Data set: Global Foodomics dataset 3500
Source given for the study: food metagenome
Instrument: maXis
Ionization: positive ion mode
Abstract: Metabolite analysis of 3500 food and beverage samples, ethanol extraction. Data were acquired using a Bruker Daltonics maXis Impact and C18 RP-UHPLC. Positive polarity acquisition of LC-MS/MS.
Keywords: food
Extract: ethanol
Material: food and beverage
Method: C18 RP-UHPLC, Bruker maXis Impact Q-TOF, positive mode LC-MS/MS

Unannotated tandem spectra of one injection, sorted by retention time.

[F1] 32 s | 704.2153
(127.0383, 4.0)
(145.0485, 11.4)
(163.0591, 10.5)
(185.0433, 4.4)
(203.0498, 6.8)
(272.0656, 3.1)
(281.0684, 8.5)
(362.0956, 8.0)
(365.1054, 100.0)
(366.1075, 11.0)

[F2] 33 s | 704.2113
(127.0393, 5.4)
(145.0498, 10.8)
(163.0588, 9.7)
(203.0515, 8.3)
(272.0665, 3.1)
(281.0704, 11.0)
(325.1147, 3.0)
(362.0930, 6.6)
(365.1057, 100.0)
(366.1104, 9.2)

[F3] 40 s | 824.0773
(200.2363, 4.3)
(203.0525, 100.0)
(204.0582, 6.3)
(365.1058, 11.3)
(381.0666, 2.1)
(479.0462, 2.4)
(644.0114, 34.1)
(645.0132, 8.5)

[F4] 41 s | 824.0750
(200.2368, 4.6)
(203.0516, 100.0)
(204.0571, 5.8)
(365.1074, 11.5)
(644.0112, 37.2)
(645.0043, 4.6)

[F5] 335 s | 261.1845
(103.0554, 38.3)
(117.0689, 26.8)
(131.0023, 30.4)
(131.0491, 97.8)
(137.0593, 95.1)
(138.0624, 12.6)
(145.0642, 59.1)
(149.0119, 40.4)
(163.0764, 100.0)
(177.0913, 50.4)

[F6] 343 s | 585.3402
(123.1167, 6.8)
(137.0591, 100.0)
(141.1266, 11.1)
(145.0644, 5.1)
(177.0907, 60.8)
(179.0686, 14.0)
(216.1212, 25.2)
(251.0615, 6.8)
(259.1711, 6.0)
(277.1774, 33.1)

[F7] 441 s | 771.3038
(203.0538, 4.1)
(219.0614, 5.5)
(279.0817, 3.9)
(339.1074, 4.9)
(367.1395, 9.1)
(427.1585, 21.7)
(455.1916, 6.9)
(456.1970, 3.9)
(771.3041, 100.0)

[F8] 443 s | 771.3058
(169.0488, 4.6)
(395.1576, 4.4)
(427.1601, 15.4)
(428.1580, 3.9)
(455.1912, 21.0)
(456.1846, 4.2)
(771.3011, 100.0)

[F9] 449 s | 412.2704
(146.0761, 4.9)
(151.0759, 100.0)
(152.0810, 5.8)
(177.0894, 55.5)
(178.0945, 3.6)
(191.1088, 13.6)
(192.1108, 5.1)
(197.0832, 3.8)
(275.1991, 17.0)

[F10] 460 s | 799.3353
(197.0796, 4.2)
(237.0699, 4.2)
(367.1348, 4.9)
(395.1657, 7.7)
(455.1895, 4.4)
(799.3377, 100.0)

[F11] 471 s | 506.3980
(336.2701, 2.8)
(354.2465, 8.4)
(368.2585, 5.3)
(420.3598, 4.2)
(422.3077, 21.7)
(436.3240, 3.5)
(504.3793, 2.7)
(506.3984, 100.0)

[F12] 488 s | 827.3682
(197.0830, 4.6)
(237.0737, 6.1)
(307.1199, 4.1)
(365.1154, 4.8)
(395.1619, 10.4)
(413.1815, 6.1)
(455.2005, 7.1)
(827.3680, 100.0)

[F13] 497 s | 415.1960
(99.0462, 3.1)
(109.0272, 15.1)
(127.0385, 17.7)
(169.0483, 37.2)
(170.0534, 3.0)
(197.0813, 100.0)
(198.0854, 9.5)
(267.1100, 3.4)

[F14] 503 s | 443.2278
(109.0282, 9.1)
(127.0384, 15.3)
(197.0463, 4.0)
(197.0809, 100.0)
(198.0844, 13.1)
(267.1218, 7.4)

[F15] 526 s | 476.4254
(324.2654, 7.1)
(336.2686, 3.5)
(338.2861, 12.1)
(350.2830, 4.2)
(392.3318, 11.8)
(420.3590, 3.1)
(476.4254, 100.0)

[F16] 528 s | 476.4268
(137.0608, 3.6)
(310.2513, 5.2)
(324.2697, 5.2)
(338.2801, 12.0)
(339.2741, 3.6)
(350.2838, 4.4)
(364.2979, 6.9)
(392.3318, 9.9)
(393.3352, 4.6)
(476.4247, 100.0)

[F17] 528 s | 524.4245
(282.2189, 3.0)
(372.2631, 4.4)
(386.2842, 8.0)
(440.3312, 14.3)
(455.3477, 2.8)
(522.4158, 3.4)
(524.4241, 100.0)

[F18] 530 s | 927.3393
(197.0806, 3.9)
(239.0898, 4.3)
(365.1092, 4.3)
(869.2759, 3.7)
(869.3771, 100.0)
(870.3813, 36.2)
(871.3897, 13.2)
(872.3804, 3.9)

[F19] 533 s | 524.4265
(336.2751, 2.1)
(372.2723, 6.1)
(373.2731, 1.8)
(386.2830, 10.2)
(387.2941, 2.9)
(412.2971, 1.7)
(440.3313, 11.2)
(441.3416, 2.6)
(522.4102, 2.7)
(524.4261, 100.0)

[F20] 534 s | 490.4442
(282.2265, 9.0)
(338.2809, 7.9)
(350.2794, 5.7)
(352.2967, 7.3)
(353.2987, 5.2)
(354.3174, 5.1)
(378.3137, 5.5)
(406.3459, 16.1)
(407.3462, 8.1)
(490.4417, 100.0)

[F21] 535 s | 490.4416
(282.2204, 6.9)
(338.2828, 8.3)
(352.3053, 4.1)
(365.1100, 3.9)
(378.3153, 4.9)
(406.3502, 13.5)
(407.3570, 5.9)
(420.3663, 4.4)
(421.3720, 4.7)
(490.4406, 100.0)

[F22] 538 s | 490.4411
(268.2142, 1.9)
(282.2231, 4.5)
(338.2815, 6.2)
(352.3007, 9.6)
(353.3038, 4.4)
(378.3145, 3.6)
(406.3458, 13.5)
(407.3473, 4.2)
(420.3615, 5.3)
(490.4413, 100.0)

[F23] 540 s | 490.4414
(282.2233, 3.1)
(336.2667, 2.7)
(338.2844, 5.3)
(350.2812, 4.4)
(352.3034, 7.3)
(378.3167, 5.3)
(406.3456, 11.7)
(407.3514, 3.7)
(420.3599, 6.6)
(490.4412, 100.0)

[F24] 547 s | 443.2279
(109.0282, 7.5)
(127.0387, 10.2)
(197.0809, 100.0)
(198.0835, 15.8)
(267.1234, 3.8)

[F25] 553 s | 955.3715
(455.1847, 3.4)
(897.4131, 100.0)
(898.4174, 48.1)
(899.4190, 13.8)

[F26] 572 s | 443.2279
(109.0291, 11.2)
(127.0389, 6.3)
(197.0805, 100.0)
(198.0838, 11.6)
(267.1211, 5.9)

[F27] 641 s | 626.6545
(190.9013, 7.5)
(365.1016, 5.5)
(394.9701, 5.1)
(541.0109, 16.5)
(542.0134, 9.0)
(559.0413, 4.8)
(560.0270, 7.5)
(623.0344, 100.0)
(624.0392, 65.5)
(625.0325, 8.3)

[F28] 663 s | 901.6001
(87.0463, 4.7)
(200.1209, 4.8)
(417.2523, 4.4)
(533.3371, 5.7)
(591.3774, 3.6)
(765.5053, 4.5)
(898.3546, 5.3)
(898.8797, 3.8)
(899.1210, 5.7)
(901.5972, 100.0)

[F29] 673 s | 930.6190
(87.0444, 5.1)
(200.1198, 2.8)
(417.2413, 2.4)
(475.2890, 3.2)
(591.3574, 3.6)
(707.4650, 2.9)
(765.4918, 5.3)
(928.1496, 2.8)
(928.6423, 4.7)
(930.6199, 100.0)

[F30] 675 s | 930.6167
(87.0461, 2.9)
(365.1099, 3.3)
(417.2384, 3.9)
(475.2873, 5.2)
(591.3669, 4.8)
(649.4187, 4.5)
(765.5002, 3.0)
(823.5352, 3.4)
(930.6168, 100.0)
